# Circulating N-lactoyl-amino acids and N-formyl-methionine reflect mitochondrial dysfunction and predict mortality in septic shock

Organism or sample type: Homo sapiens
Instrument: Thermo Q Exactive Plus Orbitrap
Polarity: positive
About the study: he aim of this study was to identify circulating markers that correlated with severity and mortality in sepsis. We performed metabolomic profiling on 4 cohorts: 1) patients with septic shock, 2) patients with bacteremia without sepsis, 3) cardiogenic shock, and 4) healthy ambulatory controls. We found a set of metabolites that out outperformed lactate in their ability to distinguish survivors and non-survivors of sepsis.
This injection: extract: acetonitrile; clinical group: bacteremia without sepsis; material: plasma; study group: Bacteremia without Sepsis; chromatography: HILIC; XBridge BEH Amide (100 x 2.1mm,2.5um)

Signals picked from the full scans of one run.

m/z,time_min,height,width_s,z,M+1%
465.968,7.93,3.4e4,29,-,-
89.107,7.93,2.9e4,33,-,-
376.994,7.93,2.8e4,45,-,-
236.900,7.95,3.4e4,17,-,-
190.132,7.97,6.8e4,9,-,-
144.113,7.99,7.5e4,11,-,-
211.117,7.99,4.3e4,10,-,-
158.093,8.01,4.7e5,5,-,-
70.065,8.01,3.4e5,5,-,-
127.098,8.01,3.3e5,4,-,-
157.108,8.01,8.1e4,5,-,-
205.155,8.05,5.9e5,16,1,9
134.101,8.05,4.5e5,7,-,-
130.086,8.05,2.1e5,19,-,-
235.057,8.05,1.1e5,12,-,-
217.054,8.05,1.1e5,9,-,-
520.121,8.05,9.2e4,9,-,-
179.090,8.05,9.0e4,10,-,-
253.096,8.05,7.5e4,10,-,-
297.020,8.05,7.1e4,9,-,-
542.103,8.05,5.9e4,11,-,-
133.092,8.05,5.9e4,6,-,-
373.155,8.05,5.3e4,5,-,-
241.065,8.05,4.7e4,6,-,-
325.047,8.05,4.7e4,6,-,-
331.133,8.05,4.6e4,13,-,-
489.192,8.05,4.5e4,12,-,-
233.028,8.05,4.3e4,7,-,-
283.026,8.05,3.6e4,7,-,-
513.151,8.05,2.8e4,7,-,-
219.083,8.07,5.1e5,10,-,-
177.061,8.07,3.8e5,27,1,8
175.198,8.07,1.3e5,6,-,-
74.024,8.07,8.3e4,6,-,-
193.035,8.07,6.4e4,22,-,-
351.173,8.07,4.6e4,12,-,-
148.108,8.07,4.3e4,6,-,-
564.085,8.07,4.1e4,6,-,-
259.064,8.07,4.0e4,9,-,-
491.169,8.07,3.6e4,12,-,-
195.121,8.07,3.6e4,47,-,-
125.082,8.07,2.9e4,18,-,-
137.071,8.07,2.9e4,7,-,-
110.060,8.07,2.8e4,70,-,-
522.064,8.07,2.8e4,7,-,-
155.079,8.09,4.2e5,32,-,-
213.075,8.09,2.6e5,12,-,-
371.213,8.09,1.3e5,7,-,-
295.078,8.09,8.5e4,9,-,-
275.038,8.09,8.1e4,25,-,-
87.079,8.09,6.1e4,14,-,-
393.195,8.09,4.3e4,7,-,-
333.034,8.09,4.1e4,5,-,-
131.094,8.09,3.1e4,11,-,-
102.091,8.11,7.3e5,11,-,-
158.093,8.11,7.3e5,13,1,8
70.065,8.11,6.2e5,23,1,9
191.139,8.11,6.0e5,13,1,9
349.231,8.11,4.2e5,10,1,13
246.181,8.11,3.7e5,7,-,-
118.123,8.11,2.9e5,88,1,10
112.087,8.11,2.1e5,12,-,-
145.108,8.11,1.7e5,9,-,-
114.066,8.11,1.6e5,10,-,-
85.076,8.11,1.6e5,25,-,-
157.108,8.11,1.3e5,11,-,-
114.103,8.11,9.6e4,17,-,-
252.135,8.11,8.7e4,7,-,-
176.390,8.11,7.7e4,11,-,-
146.093,8.11,7.5e4,10,-,-
173.862,8.11,7.1e4,16,-,-
174.088,8.11,5.6e4,12,-,-
387.170,8.11,4.6e4,7,-,-
132.077,8.11,4.3e4,12,-,-
131.129,8.11,4.2e4,17,-,-
173.104,8.11,4.0e4,22,-,-
511.174,8.11,3.5e4,12,-,-
307.209,8.11,3.2e4,7,-,-
345.149,8.14,1.4e5,16,-,-
129.114,8.14,7.0e4,10,-,-
505.151,8.14,3.5e4,25,-,-
150.086,8.14,3.4e4,50,-,-
103.087,8.14,3.3e4,25,-,-
175.113,8.16,8.1e5,10,-,-
99.092,8.16,2.8e5,6,-,-
175.196,8.16,1.7e5,6,-,-
175.144,8.16,1.5e5,10,-,-
175.091,8.16,1.3e5,12,-,-
74.024,8.16,9.2e4,14,-,-
130.081,8.16,6.7e4,6,-,-
73.063,8.16,6.4e4,17,-,-
159.611,8.16,5.1e4,9,-,-
138.053,8.16,3.9e4,27,-,-
323.167,8.16,3.8e4,14,-,-
82.065,8.16,3.5e4,22,-,-
134.101,8.18,8.2e5,40,1,4
117.074,8.18,7.0e5,12,1,3
183.110,8.18,3.7e5,11,-,-
98.097,8.18,3.7e5,9,1,10
175.129,8.18,3.5e5,18,-,-
